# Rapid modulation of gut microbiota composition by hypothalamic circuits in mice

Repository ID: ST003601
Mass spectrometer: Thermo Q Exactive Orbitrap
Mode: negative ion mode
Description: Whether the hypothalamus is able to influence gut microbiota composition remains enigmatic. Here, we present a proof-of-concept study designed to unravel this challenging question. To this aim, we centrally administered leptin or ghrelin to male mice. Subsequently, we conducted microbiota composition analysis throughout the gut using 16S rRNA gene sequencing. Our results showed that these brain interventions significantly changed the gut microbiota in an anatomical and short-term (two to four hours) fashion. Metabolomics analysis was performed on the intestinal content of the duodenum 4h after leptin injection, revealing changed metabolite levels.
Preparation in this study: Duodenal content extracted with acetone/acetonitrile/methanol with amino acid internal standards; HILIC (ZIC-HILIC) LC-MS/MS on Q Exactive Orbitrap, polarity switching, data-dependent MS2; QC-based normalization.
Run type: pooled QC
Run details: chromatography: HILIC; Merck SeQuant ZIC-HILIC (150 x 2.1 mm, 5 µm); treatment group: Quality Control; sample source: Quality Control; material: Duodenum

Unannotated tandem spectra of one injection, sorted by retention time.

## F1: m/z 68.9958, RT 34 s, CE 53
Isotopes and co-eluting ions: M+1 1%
69.0096;100

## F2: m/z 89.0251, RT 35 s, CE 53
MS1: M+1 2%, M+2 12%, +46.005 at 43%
89.0251;100
53.1830;12
54.1463;10

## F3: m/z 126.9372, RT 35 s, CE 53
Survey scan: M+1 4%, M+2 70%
82.9466;100
91.9923;14
120.5165;12
85.4190;12
55.6017;11
72.3362;11
71.4756;10

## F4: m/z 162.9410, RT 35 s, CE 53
61.9884;100
91.9682;3
121.1555;3

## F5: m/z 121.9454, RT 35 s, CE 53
61.9884;100
91.9945;4
97.1276;3
82.9222;3
91.9891;3
103.1119;3
68.9245;3
70.9239;3
61.9568;3
91.9455;3
119.9151;3
66.9030;3
83.0677;3
77.9591;3

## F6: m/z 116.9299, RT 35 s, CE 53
99.9268;100
116.9302;55
73.0299;24
76.9156;6

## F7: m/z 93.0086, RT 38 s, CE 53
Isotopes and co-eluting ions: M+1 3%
65.0146;100
93.0104;85
65.9988;46
64.0067;25
61.0664;23

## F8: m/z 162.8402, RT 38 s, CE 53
61.9883;100
162.8406;14
112.0159;5
120.8977;4
134.8544;4

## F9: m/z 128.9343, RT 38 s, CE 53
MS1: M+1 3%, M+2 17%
84.9437;100
118.6734;26
79.0283;22
61.0075;17
50.0940;17

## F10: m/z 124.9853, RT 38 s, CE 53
61.9884;100
96.9612;15
82.0435;4
77.9478;4

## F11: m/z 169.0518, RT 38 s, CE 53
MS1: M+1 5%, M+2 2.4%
169.0515;100
91.9896;85
146.9074;55
101.0695;41

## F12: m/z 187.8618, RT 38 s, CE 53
61.9884;100
141.8696;64
159.8798;25
62.9670;9

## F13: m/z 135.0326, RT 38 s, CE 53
92.0261;100
135.0328;67
99.9269;50
65.0145;48
91.9886;37
91.9936;34
52.0053;16
66.0098;16
56.0062;15

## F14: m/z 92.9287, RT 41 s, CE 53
65.0146;100
92.9288;52
64.0066;50
65.9985;43

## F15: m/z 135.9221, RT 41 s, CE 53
61.9885;100
100.9276;22
131.4418;22
109.5377;19
62.3323;18
62.2891;16
68.3640;15

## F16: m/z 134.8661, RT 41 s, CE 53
134.8668;100
99.9268;63
92.0265;37
65.0147;21
91.9906;18
80.0491;11

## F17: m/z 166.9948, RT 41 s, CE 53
68.9959;100
107.0617;15
82.0492;14
71.0332;14

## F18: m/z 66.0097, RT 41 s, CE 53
66.0098;100
58.9116;1
52.7998;1

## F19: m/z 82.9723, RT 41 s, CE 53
64.8524;100
62.2421;83
60.3758;83
62.1909;79

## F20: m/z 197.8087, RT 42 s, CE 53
91.9914;100
162.8410;89
160.8433;35
197.8104;23
176.0050;21
61.9885;19

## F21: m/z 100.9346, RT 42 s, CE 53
91.9910;100
97.9991;69

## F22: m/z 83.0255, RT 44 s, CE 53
83.0256;100
78.2796;12
74.7449;11
56.7227;10
55.6093;9

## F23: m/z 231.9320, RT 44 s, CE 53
91.9905;100
61.9885;75
69.4042;48
68.5723;48
143.6627;44
67.3298;40
57.2702;39
64.6244;35

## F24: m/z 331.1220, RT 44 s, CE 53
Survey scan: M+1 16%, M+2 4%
96.9612;100
79.9579;30
95.9534;19
91.9911;17
153.0900;9
142.0504;8
227.0119;7
251.1642;7
167.9565;7
86.0772;6
51.9780;5

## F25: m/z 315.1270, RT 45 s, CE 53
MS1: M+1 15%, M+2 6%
95.9532;100
79.9578;72
96.9611;42
315.1281;16
91.9930;16
148.0543;13
205.1247;10
91.9866;5
220.1481;5
80.9657;3
292.2259;3
92.0468;2
195.0459;2

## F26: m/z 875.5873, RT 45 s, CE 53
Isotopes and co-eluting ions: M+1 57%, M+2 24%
79.9578;100
80.9656;22
875.5933;11

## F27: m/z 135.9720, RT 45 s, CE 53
135.9720;100
97.7125;67
73.4484;66
71.5097;66
65.2542;65
70.2055;62
54.2282;59
62.3787;57
67.3581;56

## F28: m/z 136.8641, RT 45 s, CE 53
136.8639;100
108.4343;29
71.2621;28
121.8020;28
82.7824;25
103.4733;24
55.7258;23

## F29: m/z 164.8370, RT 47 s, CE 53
91.9926;100
126.9479;30
126.6986;26
63.8910;23
51.0914;21

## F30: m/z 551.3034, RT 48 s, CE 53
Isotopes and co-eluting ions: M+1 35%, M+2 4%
96.9611;100
79.9577;18
551.3061;11
91.9895;2

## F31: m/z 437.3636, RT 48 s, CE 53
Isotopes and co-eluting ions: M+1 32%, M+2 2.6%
91.9929;100
437.3639;69
96.9609;26
193.1873;25
151.8133;21
68.1017;20

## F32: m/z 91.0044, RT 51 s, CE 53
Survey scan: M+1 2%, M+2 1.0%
76.8853;100
75.0593;92
71.6163;91
50.4776;86

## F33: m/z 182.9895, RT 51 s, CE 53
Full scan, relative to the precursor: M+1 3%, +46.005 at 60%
68.9959;100
112.9870;26

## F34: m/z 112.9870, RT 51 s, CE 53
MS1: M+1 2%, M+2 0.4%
68.9959;100
112.9870;4

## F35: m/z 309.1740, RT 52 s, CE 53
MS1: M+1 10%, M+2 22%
96.9611;100
79.9577;49
309.1743;23
95.9531;20
91.9922;5
214.9088;2

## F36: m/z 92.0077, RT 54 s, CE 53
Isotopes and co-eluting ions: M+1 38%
52.7491;100
82.6239;93
71.4747;83

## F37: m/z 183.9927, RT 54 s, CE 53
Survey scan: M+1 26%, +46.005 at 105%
91.9899;100
68.9961;39
163.8940;39
91.9950;38

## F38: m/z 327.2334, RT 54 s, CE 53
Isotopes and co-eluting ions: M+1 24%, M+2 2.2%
327.2341;100
119.0517;49
185.0096;44
59.0138;31
91.9920;29
283.2426;26
81.9539;19
79.9579;16
281.2896;12
224.8277;12
183.0137;11
213.1511;11

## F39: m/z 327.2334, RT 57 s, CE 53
91.9927;100
104.2897;57
69.5696;52
65.3685;51
79.2156;50

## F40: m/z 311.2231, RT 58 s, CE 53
183.0132;100
119.0517;62
79.9577;37
311.2219;15
197.0287;9
184.0208;6
133.0676;5
223.1709;3
91.9927;3

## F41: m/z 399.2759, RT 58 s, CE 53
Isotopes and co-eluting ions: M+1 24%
79.9579;100
173.0427;29
303.3251;27
129.8509;24
64.0301;22
54.0329;20

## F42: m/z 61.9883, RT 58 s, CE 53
61.9884;100

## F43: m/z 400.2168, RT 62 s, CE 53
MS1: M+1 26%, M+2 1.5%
79.9578;100
124.0089;56
400.2174;15
80.9657;4
106.9822;4
91.9891;4

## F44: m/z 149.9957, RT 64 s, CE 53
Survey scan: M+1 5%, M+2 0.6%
149.9958;100
106.0060;47
91.9933;23
85.9705;11
50.9080;9

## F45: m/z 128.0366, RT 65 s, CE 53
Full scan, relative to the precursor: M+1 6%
128.0370;100
91.9890;38
87.9788;19
63.0846;19

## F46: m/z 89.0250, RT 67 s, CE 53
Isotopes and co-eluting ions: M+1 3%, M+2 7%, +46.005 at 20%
89.0252;100
78.5822;7
60.0939;7
57.5955;7

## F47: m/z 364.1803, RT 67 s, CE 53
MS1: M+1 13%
79.9578;100
364.1829;41
254.8540;21
293.2205;21
287.0773;19
327.7826;19
80.9661;19
179.2305;18
152.9103;17
152.1302;17
53.9432;16

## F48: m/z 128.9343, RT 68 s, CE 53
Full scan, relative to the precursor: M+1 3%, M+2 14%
84.9437;100
65.5089;18
79.7557;17
59.0009;17
61.4223;16
56.3422;15

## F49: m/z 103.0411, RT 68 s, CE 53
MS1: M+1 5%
59.0138;100
91.9908;51
103.0408;20
61.9883;17
61.9852;16
59.0412;15

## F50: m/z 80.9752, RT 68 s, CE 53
74.8484;100
61.4310;94
68.6324;94
51.4655;88
53.5643;80

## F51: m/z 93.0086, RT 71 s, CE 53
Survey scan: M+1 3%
59.9310;100
80.9237;87

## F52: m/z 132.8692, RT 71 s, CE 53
132.8696;100
91.9904;87
78.7269;21
68.9959;18

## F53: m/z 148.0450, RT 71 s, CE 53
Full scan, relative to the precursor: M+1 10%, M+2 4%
57.9756;100
91.9889;59
91.9944;45
136.9985;28

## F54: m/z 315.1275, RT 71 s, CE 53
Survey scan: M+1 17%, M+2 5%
95.9533;100
79.9579;72
96.9613;43
315.1279;15
148.0553;11
183.1667;10
220.1473;9
120.1276;7

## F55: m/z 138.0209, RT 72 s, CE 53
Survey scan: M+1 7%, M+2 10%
138.0210;100
91.3365;47
62.2681;47
57.8644;46
109.2036;46
77.1407;42

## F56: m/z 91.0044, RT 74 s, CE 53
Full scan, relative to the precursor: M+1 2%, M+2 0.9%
79.6293;100
56.6408;96
56.5007;87
58.9384;83
62.6831;82

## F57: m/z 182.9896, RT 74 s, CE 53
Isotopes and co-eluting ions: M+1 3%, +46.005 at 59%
68.9959;100
112.9872;28

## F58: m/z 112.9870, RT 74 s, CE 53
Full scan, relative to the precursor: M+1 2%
68.9959;100
112.9870;3

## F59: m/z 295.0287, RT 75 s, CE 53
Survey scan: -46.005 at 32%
152.9692;100
91.9928;91
150.9902;78
153.8923;50
108.0512;43
85.9659;40
53.9340;36

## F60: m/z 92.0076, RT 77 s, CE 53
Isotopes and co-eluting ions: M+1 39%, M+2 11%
77.5969;100
65.3389;96
56.8166;95
77.8655;95
50.2869;81
